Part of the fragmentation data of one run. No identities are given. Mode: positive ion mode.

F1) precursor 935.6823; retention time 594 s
{"mzs": [89.0603,95.0845,109.1004,123.1170,133.0872,147.1168,165.0917,166.0925,175.1468,177.1135,195.1236,245.2232,263.2367,283.1779,283.2662,289.2463,307.2637,308.2661,309.2758,310.2795,311.2943,635.4362,931.6448,932.0049,932.3170,932.6487,932.9825,935.6789],
 "intensities": [7,3,2,2,9,2,5,2,2,4,3,6,12,3,2,2,100,20,10,2,3,2,2,3,4,6,3,28]}

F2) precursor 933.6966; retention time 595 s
{"mzs": [81.0721,89.0605,95.0864,123.1162,133.0868,137.1319,147.1169,165.0912,165.1630,177.1116,195.1235,245.2263,263.2378,264.2443,307.2635,308.2675,309.2764,310.2812,311.2938,569.3098,585.4031,795.5644,931.6578,931.9835],
 "intensities": [2,3,3,2,9,2,2,7,2,4,3,6,12,2,100,18,7,3,2,2,2,3,4,11]}

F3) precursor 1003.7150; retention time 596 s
{"mzs": [89.0608,95.0874,109.1030,123.1170,133.0859,161.1340,177.1124,195.1240,239.1492,245.2254,263.2375,264.2393,283.1744,289.2531,306.2800,307.2632,308.2659,309.2773,327.2015,351.2899,599.4991,601.5206,1000.7184,1001.7171],
 "intensities": [4,3,2,2,12,2,5,4,5,7,13,2,3,3,8,100,26,9,2,2,3,2,2,17]}

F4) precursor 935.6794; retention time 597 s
{"mzs": [89.0613,95.0857,123.1191,133.0870,144.0763,163.1495,165.0908,177.1130,191.1398,195.1238,239.1474,245.2258,263.2344,264.2385,289.2495,306.2055,307.2627,308.2668,309.2777,311.2908,325.2754,613.3405,931.6509,931.9836,932.3235,932.6404,933.0004,935.6754],
 "intensities": [3,2,2,8,2,3,6,4,3,3,2,10,11,3,2,2,100,22,10,3,3,3,3,11,8,5,3,31]}

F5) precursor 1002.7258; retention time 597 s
{"mzs": [89.0601,109.1028,133.0858,137.1304,151.1477,163.1494,165.0919,177.1131,195.1220,239.1500,245.2269,246.2282,263.2368,264.2425,283.1776,283.2629,289.2489,305.2521,306.2785,307.2631,308.2647,309.2750,351.2850,395.3147,599.5038,821.6089,1001.2105,1002.7255],
 "intensities": [5,2,12,2,2,3,4,7,4,5,8,2,13,2,2,2,2,2,6,100,22,10,3,2,3,2,2,15]}

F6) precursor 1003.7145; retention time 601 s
{"mzs": [89.0612,95.0854,109.1013,133.0865,134.0936,161.1310,177.1133,195.1246,239.1511,245.2279,263.2363,264.2421,283.1733,289.2514,306.2775,307.2637,308.2659,309.2755,327.2015,333.2751,599.5023,1001.7183,1003.7269],
 "intensities": [6,2,3,10,2,2,6,5,4,5,10,2,3,3,5,100,21,8,3,2,3,17,8]}

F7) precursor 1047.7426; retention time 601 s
{"mzs": [89.0609,133.0870,165.0918,175.1477,177.1127,191.1393,192.1428,195.1224,239.1480,245.2257,263.2363,281.2479,283.1756,283.2632,289.2521,307.2632,308.2664,309.2765,335.2902,351.2904,618.4957,619.5047,620.5073,621.5132,990.6810,995.6676,1045.7493,1047.7522],
 "intensities": [4,10,3,2,6,70,5,3,3,7,12,2,3,2,3,100,21,12,3,3,3,17,7,3,3,2,6,12]}

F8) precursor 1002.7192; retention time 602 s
{"mzs": [89.0606,133.0860,165.0929,175.1485,177.1125,195.1241,239.1488,245.2258,263.2384,283.1748,283.2634,289.2527,306.2796,307.2634,308.2669,309.2761,599.5081,1002.7212],
 "intensities": [6,13,2,2,7,4,4,6,12,3,2,2,6,100,20,7,2,17]}

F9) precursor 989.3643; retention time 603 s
{"mzs": [89.0611,95.0869,109.1017,133.0857,137.1326,149.1287,151.0965,165.0908,177.1116,195.1218,239.1499,245.2269,263.2382,264.2413,283.1758,289.2531,306.2122,307.2632,308.2656,309.2753,327.1994,351.2901,558.4528,560.4681,931.9865],
 "intensities": [5,3,2,16,2,2,2,4,5,4,6,7,11,3,4,2,3,100,22,9,3,3,2,2,2]}

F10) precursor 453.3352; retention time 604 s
{"mzs": [165.0911,187.0373,188.0438,451.3170,453.3356],
 "intensities": [12,100,16,5,47]}

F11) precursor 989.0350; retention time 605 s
{"mzs": [89.0596,123.1158,133.0866,165.0918,177.1122,195.1231,239.1497,245.2273,263.2383,264.2425,283.1755,283.2659,306.2124,307.2631,308.2663,309.2758,310.2813,351.2880,560.4655],
 "intensities": [3,2,15,3,8,6,6,7,11,3,4,2,2,100,24,10,2,2,2]}

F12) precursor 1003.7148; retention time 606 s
{"mzs": [89.0606,133.0869,177.1122,195.1229,239.1470,245.2274,263.2356,264.2395,283.1758,306.2810,307.2636,308.2658,309.2758,310.2816,351.2917,599.5044,1000.7169,1001.7148,1003.7271],
 "intensities": [4,12,6,5,3,6,10,2,4,6,100,22,9,2,3,3,2,19,8]}

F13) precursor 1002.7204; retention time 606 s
{"mzs": [89.0616,133.0855,165.0917,177.1125,195.1221,239.1495,245.2258,263.2374,283.1776,306.2794,307.2090,307.2632,308.2669,309.2763,333.2758,351.2923,599.5049,1002.7253],
 "intensities": [4,10,2,4,4,3,5,8,4,4,2,100,20,7,2,3,3,16]}

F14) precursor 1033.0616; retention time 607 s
{"mzs": [89.0602,133.0855,161.1326,175.1457,177.1129,195.1247,239.1482,245.2268,263.2370,264.2386,283.2632,307.2633,308.2659,309.2758,351.2918],
 "intensities": [3,10,2,2,4,3,4,6,10,2,8,100,23,7,3]}

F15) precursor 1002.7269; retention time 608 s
{"mzs": [89.0618,109.1011,133.0860,177.1120,195.1226,239.1484,245.2268,263.2381,283.1756,289.2531,306.2816,307.2629,308.2666,309.2762,351.2910,599.5058,1002.7211],
 "intensities": [3,3,9,6,5,5,7,12,2,2,4,100,22,10,2,2,17]}

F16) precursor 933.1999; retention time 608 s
{"mzs": [89.0594,95.0865,109.1023,133.0872,149.1346,161.1332,165.0914,177.1104,195.1203,239.1512,245.2252,263.2368,264.2383,283.1757,307.2635,308.2676,309.2769,310.2768,311.2968,351.2882,541.3685,585.3960,930.2998,930.6442,930.9687,931.6545],
 "intensities": [3,3,2,12,3,2,5,4,4,2,7,12,3,3,100,21,8,2,2,3,2,2,2,2,2,6]}

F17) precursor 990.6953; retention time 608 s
{"mzs": [89.0602,133.0867,137.1321,151.0974,165.0920,177.1120,195.1252,239.1491,245.2273,263.2368,283.1753,284.1945,289.2496,306.2088,307.2632,308.2675,309.2795,333.2788,988.7045,990.6880],
 "intensities": [4,12,2,2,2,6,3,5,7,11,3,2,2,2,100,20,6,2,3,16]}

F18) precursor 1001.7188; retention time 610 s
{"mzs": [89.0599,123.1173,133.0856,165.0926,177.1127,195.1248,239.1500,245.2271,263.2379,264.2386,283.1751,306.2755,307.2632,308.2666,309.2760,333.2781,351.2911,599.5021,1001.7167],
 "intensities": [2,3,11,3,5,5,6,8,10,3,3,3,100,21,7,2,3,2,14]}

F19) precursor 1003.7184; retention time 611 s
{"mzs": [89.0609,95.0872,123.1171,133.0851,147.1191,177.1124,195.1221,239.1491,245.2274,263.2376,264.2398,283.1738,289.2543,306.2741,307.2632,308.2671,309.2776,351.2881,599.5082,1000.7152,1001.2177,1001.7196,1003.7223],
 "intensities": [4,2,3,11,2,6,4,6,7,12,3,4,2,4,100,24,7,3,2,2,2,16,8]}

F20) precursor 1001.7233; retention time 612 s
{"mzs": [89.0611,109.1012,133.0865,151.1477,177.1126,195.1221,239.1492,245.2257,263.2373,264.2403,283.1770,306.2779,307.2633,308.2667,309.2756,1001.7166],
 "intensities": [4,2,13,2,5,3,4,7,10,2,2,3,100,22,8,14]}

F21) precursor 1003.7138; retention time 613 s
{"mzs": [89.0613,133.0860,165.0916,175.1475,177.1125,195.1239,239.1484,245.2257,263.2366,264.2375,283.1753,306.2805,307.2633,308.2664,309.2769,327.2033,351.2909,865.6373,1001.7209,1003.7243],
 "intensities": [4,13,3,2,6,4,4,7,11,2,4,4,100,26,8,2,2,2,17,7]}

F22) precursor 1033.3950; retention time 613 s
{"mzs": [89.0609,133.0860,161.1330,165.0900,177.1116,195.1221,221.1406,239.1492,245.2253,263.2370,283.1734,283.2635,284.2679,307.2639,308.2657,309.2754,351.2888,976.0142],
 "intensities": [4,15,2,3,4,3,2,4,5,10,3,8,2,100,19,6,3,2]}

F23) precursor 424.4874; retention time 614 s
{"mzs": [135.0791,137.0924,149.0973,163.0791,163.1146,165.0904,177.0906,191.1040,205.1229,424.4877],
 "intensities": [4,4,4,4,4,47,8,5,8,100]}

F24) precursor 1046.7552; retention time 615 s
{"mzs": [133.0856,165.0914,177.1127,191.1394,192.1408,195.1227,239.1487,245.2267,263.2376,264.2401,289.2527,307.2635,308.2667,309.2774,310.2838,327.2004,335.2944,351.2917,619.5054,620.5114,1046.7533],
 "intensities": [10,3,6,32,3,3,3,6,10,3,2,100,21,11,2,2,3,2,9,3,17]}

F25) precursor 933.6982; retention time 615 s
{"mzs": [89.0607,95.0862,109.0997,123.1167,133.0862,149.1328,165.0921,175.1483,177.1122,195.1197,239.1475,245.2260,263.2377,264.2407,307.2628,308.2658,309.2777,310.2836,311.2934,313.2746,335.2584,585.3935,931.6495,931.9823],
 "intensities": [5,3,2,2,9,3,2,2,4,3,2,6,11,2,100,21,9,2,4,4,2,2,6,10]}

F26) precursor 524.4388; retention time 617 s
{"mzs": [88.0770,137.0957,148.0970,165.0912,166.0941,191.1390,192.1426,205.1218,522.5972],
 "intensities": [4,2,3,100,11,96,10,4,6]}

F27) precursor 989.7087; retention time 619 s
{"mzs": [89.0610,133.0862,165.0915,177.1117,195.1219,239.1498,245.2263,263.2373,283.1761,307.2632,308.2662,309.2760,989.7051],
 "intensities": [5,14,3,5,4,4,6,11,3,100,22,6,3]}

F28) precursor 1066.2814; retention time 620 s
{"mzs": [89.0602,133.0863,177.1125,191.1390,195.1220,239.1482,245.2272,263.2382,289.2539,307.2636,308.2666,309.2777,310.2817,335.2945,351.2885,1062.7496,1063.7273,1064.0632,1064.3983,1064.7306],
 "intensities": [3,10,5,2,3,3,5,8,2,100,21,13,4,2,3,2,4,9,11,9]}

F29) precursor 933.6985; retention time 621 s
{"mzs": [89.0613,95.0861,109.1005,123.1170,133.0860,161.1349,165.0921,177.1120,195.1214,239.1489,245.2283,263.2368,264.2379,289.2529,307.2635,308.2665,309.2756,311.2963,333.2762,541.3765,655.4407,930.6368,930.9691,931.6511,931.9877],
 "intensities": [4,3,3,2,10,2,3,4,2,3,4,10,2,2,100,21,9,4,2,3,2,3,3,7,12]}

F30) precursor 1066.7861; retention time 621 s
{"mzs": [89.0615,133.0862,177.1115,195.1242,239.1470,245.2263,263.2374,283.1742,307.2630,308.2660,309.2776,310.2817,333.2810,335.2945,351.2883,921.5240,1063.7291,1064.0602,1064.3959,1064.7313,1065.0662,1066.7750],
 "intensities": [3,10,5,3,3,5,8,2,100,22,15,4,2,3,2,2,6,9,11,7,4,2]}

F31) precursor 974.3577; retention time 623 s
{"mzs": [89.0607,95.0863,109.1004,133.0866,135.1170,149.1318,151.1485,165.0913,177.1126,195.1236,239.1506,245.2254,263.2365,264.2400,283.1712,306.2814,307.2636,308.2660,309.2758,351.2885,546.4504],
 "intensities": [3,2,2,15,2,2,2,6,6,5,5,5,11,2,3,2,100,22,10,3,2]}

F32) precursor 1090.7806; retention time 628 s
{"mzs": [89.0608,133.0862,177.1121,195.1225,239.1487,245.2242,263.2369,264.2390,283.1736,307.2629,308.2673,309.2774,327.2007,351.2870,965.5540,1088.7631,1090.7749],
 "intensities": [3,12,7,4,4,4,9,3,4,100,26,8,2,3,2,2,18]}

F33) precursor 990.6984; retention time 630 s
{"mzs": [89.0617,109.1020,133.0862,165.0910,177.1121,195.1238,239.1504,245.2258,263.2365,264.2418,283.1747,284.1954,289.2530,307.2637,308.2674,309.2751,351.2881,988.7098,990.6868],
 "intensities": [4,3,15,2,6,4,5,5,11,2,5,2,3,100,20,7,3,2,15]}

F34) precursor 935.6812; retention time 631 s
{"mzs": [89.0608,95.0870,109.1022,133.0863,165.0930,177.1124,195.1245,239.1479,245.2266,263.2374,289.2540,307.2638,308.2666,309.2754,311.2949,655.4347,931.9867,932.3167,932.6499,932.9952,935.6780],
 "intensities": [4,3,2,9,3,4,3,2,7,10,2,100,24,8,2,2,6,8,5,3,31]}

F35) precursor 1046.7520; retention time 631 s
{"mzs": [89.0606,133.0863,177.1121,191.1385,195.1236,239.1485,245.2259,263.2379,283.2607,289.2510,307.2632,308.2669,309.2770,310.2824,335.2965,351.2912,619.5045,620.5087,1046.7511],
 "intensities": [4,9,6,16,4,3,5,9,2,2,100,23,13,2,3,2,5,2,17]}

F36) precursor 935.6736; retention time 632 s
{"mzs": [89.0605,95.0873,109.1018,133.0866,161.1321,165.0903,177.1141,195.1245,239.1489,245.2247,263.2367,264.2413,283.2614,307.2635,308.2665,309.2769,311.2932,351.2915,655.4373,931.6492,931.9802,932.3186,932.6536,932.9796,935.6787],
 "intensities": [3,3,3,10,2,5,5,3,2,7,9,2,2,100,24,10,2,3,2,3,7,8,6,2,33]}

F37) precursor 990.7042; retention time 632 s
{"mzs": [89.0607,123.1182,133.0861,165.0907,177.1135,195.1241,239.1480,245.2259,263.2374,264.2415,283.1745,283.2617,289.2534,306.2130,307.2634,308.2662,309.2767,327.2028,351.2902,988.7082],
 "intensities": [5,2,13,2,5,5,5,6,10,2,6,2,3,3,100,20,8,2,3,3]}

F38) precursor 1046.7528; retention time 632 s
{"mzs": [89.0608,133.0863,177.1115,191.1394,192.1437,195.1231,239.1470,245.2271,263.2366,283.1740,283.2643,307.2631,308.2668,309.2776,310.2807,335.2961,351.2895,619.5051,620.5075,1046.7520],
 "intensities": [4,10,5,19,3,3,3,5,9,3,2,100,25,13,3,3,2,5,2,20]}

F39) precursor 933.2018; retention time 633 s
{"mzs": [95.0861,109.1025,123.1177,133.0880,137.1345,165.0916,177.1129,191.1391,195.1228,239.1507,245.2269,263.2371,283.1761,289.2520,307.2634,308.2663,309.2752,310.2753,311.2939,541.3771,635.4449,655.4386,655.9408,930.6363,931.6442],
 "intensities": [3,2,3,8,2,3,5,2,3,3,7,10,3,2,100,23,7,2,2,2,2,3,2,2,8]}

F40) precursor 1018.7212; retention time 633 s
{"mzs": [89.0611,123.1174,133.0865,177.1110,195.1227,239.1485,245.2265,263.2371,283.1746,283.2619,307.2635,308.2672,309.2772,351.2874],
 "intensities": [4,2,14,6,4,3,6,10,3,3,100,21,8,2]}

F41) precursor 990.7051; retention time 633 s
{"mzs": [89.0606,109.1012,133.0864,165.0907,177.1132,195.1229,239.1485,245.2271,263.2353,264.2410,283.1769,289.2532,306.2050,307.2631,308.2672,309.2778,327.2007,351.2914,988.7091],
 "intensities": [5,3,12,2,8,5,3,6,11,2,5,2,2,100,20,9,2,2,3]}

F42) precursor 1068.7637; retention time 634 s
{"mzs": [89.0606,133.0872,177.1121,195.1225,239.1495,245.2272,263.2373,264.2401,283.1750,307.2634,308.2671,309.2770,310.2841,335.2944,351.2930,921.5269,1064.7350,1065.0619,1066.2866,1066.7611,1068.7633],
 "intensities": [4,10,4,2,4,5,8,2,3,100,23,14,2,3,3,2,4,3,2,2,20]}

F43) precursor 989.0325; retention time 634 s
{"mzs": [89.0605,95.0877,133.0858,165.0903,177.1122,195.1220,239.1481,245.2256,263.2363,264.2425,283.1761,289.2535,306.2128,307.2629,308.2660,309.2766,328.2228,351.2908],
 "intensities": [5,3,14,2,6,4,6,7,10,2,4,2,2,100,24,8,2,3]}

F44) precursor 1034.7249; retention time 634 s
{"mzs": [89.0606,109.1011,133.0864,165.0903,175.1460,177.1126,195.1234,239.1495,245.2267,263.2377,283.1788,283.2632,307.2630,308.2674,309.2746,335.2950,1034.7195],
 "intensities": [3,2,11,2,2,6,3,4,5,10,3,6,100,20,8,2,10]}

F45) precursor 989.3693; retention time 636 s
{"mzs": [89.0612,109.1015,133.0861,165.0929,177.1127,195.1222,239.1507,245.2269,263.2377,283.1747,307.2629,308.2657,309.2769,327.2014,351.2880],
 "intensities": [2,2,12,3,5,4,5,7,10,5,100,20,9,3,2]}

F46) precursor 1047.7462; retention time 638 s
{"mzs": [89.0608,95.0872,133.0861,165.0926,177.1121,191.1386,195.1221,239.1498,245.2269,263.2367,283.1761,283.2629,289.2507,307.2632,308.2671,309.2773,310.2819,335.2944,351.2899,619.5056,877.4993,1045.7401,1046.2458,1047.7557],
 "intensities": [4,2,9,3,5,14,3,3,5,8,3,3,2,100,22,14,3,3,3,3,2,7,10,14]}

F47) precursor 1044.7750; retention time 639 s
{"mzs": [89.0601,133.0869,177.1142,191.1396,195.1226,239.1489,245.2263,263.2377,283.1734,283.2632,289.2537,307.2632,308.2670,309.2774,310.2829,335.2948,351.2894,619.5059],
 "intensities": [4,11,4,10,4,3,6,9,2,2,3,100,23,16,3,3,2,2]}

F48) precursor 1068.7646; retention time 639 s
{"mzs": [89.0608,133.0866,165.0915,177.1122,195.1246,221.1384,239.1488,245.2277,263.2364,264.2428,283.1758,289.2538,307.2631,308.2663,309.2779,310.2803,335.2917,351.2879,921.5237,1064.7328,1065.3912,1065.7759,1066.2782,1066.7576,1067.2509,1068.7642],
 "intensities": [3,9,4,5,3,2,3,6,9,3,2,2,100,22,14,3,2,2,3,4,2,2,2,2,3,22]}

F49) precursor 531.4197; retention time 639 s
{"mzs": [100.0738,101.0699,137.0985,148.0954,165.0904,166.0965,191.1392,203.1376,205.1310,205.1569,398.3626,431.3553,529.4057],
 "intensities": [6,7,6,11,100,9,16,4,5,19,6,4,4]}

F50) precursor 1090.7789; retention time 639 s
{"mzs": [89.0609,133.0867,177.1121,195.1221,239.1490,245.2262,263.2371,283.1750,289.2513,307.2632,308.2667,309.2785,311.2953,351.2897,636.4097,1090.7773],
 "intensities": [5,12,6,2,3,6,9,3,2,100,21,9,2,3,2,19]}

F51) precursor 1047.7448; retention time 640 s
{"mzs": [89.0612,109.1026,123.1174,133.0865,165.0919,177.1124,191.1397,195.1231,239.1494,245.2269,263.2372,283.1746,283.2646,289.2525,307.2633,308.2672,309.2777,310.2803,335.2945,351.2884,619.5016,1045.7435,1047.7524],
 "intensities": [4,2,2,12,3,6,13,4,4,7,10,3,3,2,100,22,14,4,4,3,3,8,15]}

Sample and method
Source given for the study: food metagenome
Instrument: maXis
Material: Juice_with_coconut
Extract: ethanol-water (9:1)
Method: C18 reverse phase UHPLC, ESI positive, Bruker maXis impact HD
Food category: food_source_plant
Setting: liquid
Dataset: GFOP - Food - Beverage - Data set 1
